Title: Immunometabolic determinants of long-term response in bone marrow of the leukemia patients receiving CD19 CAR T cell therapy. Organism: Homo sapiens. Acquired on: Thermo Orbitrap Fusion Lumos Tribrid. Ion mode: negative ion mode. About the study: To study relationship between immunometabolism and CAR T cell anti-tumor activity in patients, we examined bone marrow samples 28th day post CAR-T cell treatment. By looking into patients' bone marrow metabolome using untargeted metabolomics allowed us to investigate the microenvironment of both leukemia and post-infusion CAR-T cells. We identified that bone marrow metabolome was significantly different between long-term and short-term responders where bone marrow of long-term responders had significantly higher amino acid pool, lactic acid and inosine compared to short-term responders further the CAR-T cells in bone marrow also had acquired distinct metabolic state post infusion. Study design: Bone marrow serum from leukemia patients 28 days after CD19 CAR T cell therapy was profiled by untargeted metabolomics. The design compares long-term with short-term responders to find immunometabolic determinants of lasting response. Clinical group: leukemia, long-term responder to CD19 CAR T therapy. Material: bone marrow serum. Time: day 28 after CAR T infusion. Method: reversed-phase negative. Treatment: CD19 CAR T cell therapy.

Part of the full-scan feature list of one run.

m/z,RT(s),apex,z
535.0021,616,3.0e5,-
712.2623,617,1.2e6,-
636.2619,617,1.1e6,1
279.2328,617,5.8e5,-
521.0434,617,2.6e5,-
190.9936,617,2.5e5,-
121.0444,617,2.0e5,-
667.2554,618,6.0e5,-
466.2938,618,4.0e5,-
734.2442,618,3.4e5,-
212.9978,618,2.7e5,-
231.0874,618,2.5e5,-
331.0199,618,2.4e5,-
816.1842,618,2.2e5,-
579.0077,618,2.1e5,-
713.2617,618,1.3e6,1
312.1722,618,5.1e5,-
735.2432,618,4.0e5,-
591.0277,618,3.3e5,-
664.2568,618,3.1e5,-
412.9866,618,2.6e5,-
409.0302,618,2.5e5,-
395.0328,618,2.1e5,-
535.4007,619,1.2e6,-
435.3120,619,6.9e5,-
178.2956,619,6.7e5,-
1087.6947,619,3.8e5,-
609.0180,619,2.8e5,-
671.0351,619,2.5e5,-
299.2593,621,6.7e5,-
546.2817,621,5.1e5,-
614.3469,621,3.9e5,-
293.1792,621,2.9e5,-
581.0444,621,2.4e5,-
364.9857,621,2.4e5,-
178.2939,622,4.8e5,-
801.5484,622,4.4e5,-
775.5331,622,2.7e5,-
377.2697,622,3.7e5,-
389.2697,623,4.5e5,-
872.5628,623,2.4e5,-
651.0274,623,2.4e5,-
571.0213,623,2.4e5,-
531.0466,623,2.3e5,-
557.0052,623,2.2e5,-
505.3540,624,4.8e5,-
461.3276,624,5.6e5,-
342.9827,624,2.4e5,-
128.9968,624,2.1e5,-
881.6112,624,2.0e5,-
716.2935,625,6.6e5,-
283.2641,625,3.5e5,-
154.9926,625,2.3e5,-
448.9865,625,2.1e5,-
575.0345,625,2.0e5,-
636.3503,625,1.3e6,1
481.3537,625,1.2e6,1
425.3278,625,4.3e5,-
739.2742,625,3.2e5,-
878.5912,625,2.5e5,-
661.0309,625,2.5e5,-
613.0313,625,2.3e5,-
423.0274,625,2.1e5,-
537.4163,626,1.0e6,-
717.2928,626,7.3e5,1
473.0433,626,2.1e5,-
558.3335,627,1.2e6,-
640.2933,627,7.7e5,1
507.3692,627,6.6e5,-
1091.7260,627,5.7e5,1
560.3313,627,3.5e5,-
400.9869,627,3.3e5,-
605.0264,627,2.3e5,-
671.2867,627,3.4e5,-
627.0288,628,3.0e5,-
365.2696,628,1.1e6,-
457.3540,628,8.2e5,-
590.3470,628,3.1e5,-
466.3621,628,2.2e5,-
178.2953,629,5.7e5,-
369.3010,629,4.8e5,-
258.9814,629,2.5e5,-
364.9855,630,2.5e5,-
148.9188,631,4.1e5,-
393.8357,631,3.2e5,-
372.1428,631,2.8e5,-
328.9857,631,2.2e5,-
714.5090,631,2.2e5,-
342.8552,631,9.0e5,-
451.3434,631,3.2e5,-
567.0084,631,2.9e5,-
514.9956,631,2.7e5,-
577.4842,631,2.3e5,-
377.2697,632,5.1e5,-
876.5761,632,3.1e5,-
547.0022,632,2.7e5,-
870.5485,632,2.5e5,-
149.9369,632,1.2e6,-
443.0337,632,2.6e5,-
573.0375,632,2.6e5,-
193.9267,633,1.3e6,-
353.2698,633,1.1e6,-
341.8574,633,8.8e5,-
521.0436,633,2.7e5,-
375.0260,633,2.5e5,-
505.3358,633,2.3e5,-
525.0560,633,2.2e5,-
464.3466,634,3.8e5,-
300.9390,634,3.2e5,-
609.0387,634,2.8e5,-
412.9870,634,2.7e5,-
273.1343,634,2.6e5,-
537.0379,634,2.4e5,-
147.9212,634,1.3e6,-
651.0275,634,2.6e5,-
231.0874,635,2.2e5,-
878.5906,635,2.0e5,-
392.8379,635,5.6e5,-
537.4164,636,1.2e6,1
462.2997,636,6.4e5,-
449.3277,636,3.4e5,-
261.9140,638,4.8e5,-
103.9314,638,2.2e5,-
417.3015,638,1.3e6,-
457.3541,638,7.5e5,-
178.2985,639,6.4e5,-
383.3167,639,3.4e5,-
261.0157,639,2.4e5,-
826.5596,640,1.3e6,1
597.0555,640,4.0e5,-
521.2758,640,3.9e5,-
487.3427,640,3.0e5,-
448.9865,640,2.5e5,-
507.3208,640,4.0e5,-
615.0088,640,3.7e5,-
591.0281,640,3.2e5,-
567.0083,640,3.1e5,-
525.0562,640,3.0e5,-
355.2854,641,5.2e5,-
573.0189,641,3.1e5,-
443.0336,641,2.8e5,-
526.9963,641,2.6e5,-
559.0025,641,2.4e5,-
437.3277,642,1.1e6,-
545.0433,642,3.1e5,-
484.3727,642,2.9e5,-
157.0506,642,2.7e5,-
178.2953,643,6.2e5,-
285.0163,643,2.6e5,-
297.2436,644,1.3e6,-
451.3434,644,6.8e5,-
509.3847,645,1.3e6,1
591.3503,645,7.3e5,-
581.0445,645,3.0e5,-
503.0341,645,2.8e5,-
518.9895,645,2.5e5,-
431.3170,645,9.8e5,-
485.3849,645,8.2e5,-
470.9892,646,3.0e5,-
693.0368,646,3.0e5,-
366.9831,646,2.7e5,-
233.0041,647,3.0e5,-
483.3694,647,9.9e5,-
393.3011,647,8.4e5,-
530.3256,647,6.3e5,-
287.1137,647,3.0e5,-
537.0383,647,3.0e5,-
327.2331,648,6.2e5,-
557.0056,648,3.0e5,-
328.9857,648,2.7e5,-
515.3743,648,7.0e5,-
571.0410,648,3.4e5,-
204.9894,648,3.3e5,-
583.0018,648,3.0e5,-
852.5691,649,4.9e5,-
541.0508,649,3.0e5,-
497.0610,649,2.5e5,-
210.9996,650,4.3e5,-
665.0428,650,2.7e5,-
505.3356,650,2.7e5,-
178.2953,650,7.2e5,-
221.0040,650,3.1e5,-
575.0347,650,2.9e5,-
621.0383,651,3.8e5,-
617.0256,651,3.7e5,-
417.3014,651,2.8e5,-
369.1740,651,1.2e6,-
205.0092,651,4.4e5,-
128.9968,651,3.3e5,-
531.0469,651,3.3e5,-
306.9824,651,3.2e5,-
164.9968,651,3.0e5,-
591.0482,652,2.9e5,-
307.0189,653,3.7e5,-
328.9858,653,3.5e5,-
525.0373,654,4.4e5,-
625.0502,654,4.1e5,-
514.9959,654,3.9e5,-
118.9268,655,6.7e5,-
159.0663,655,4.1e5,-
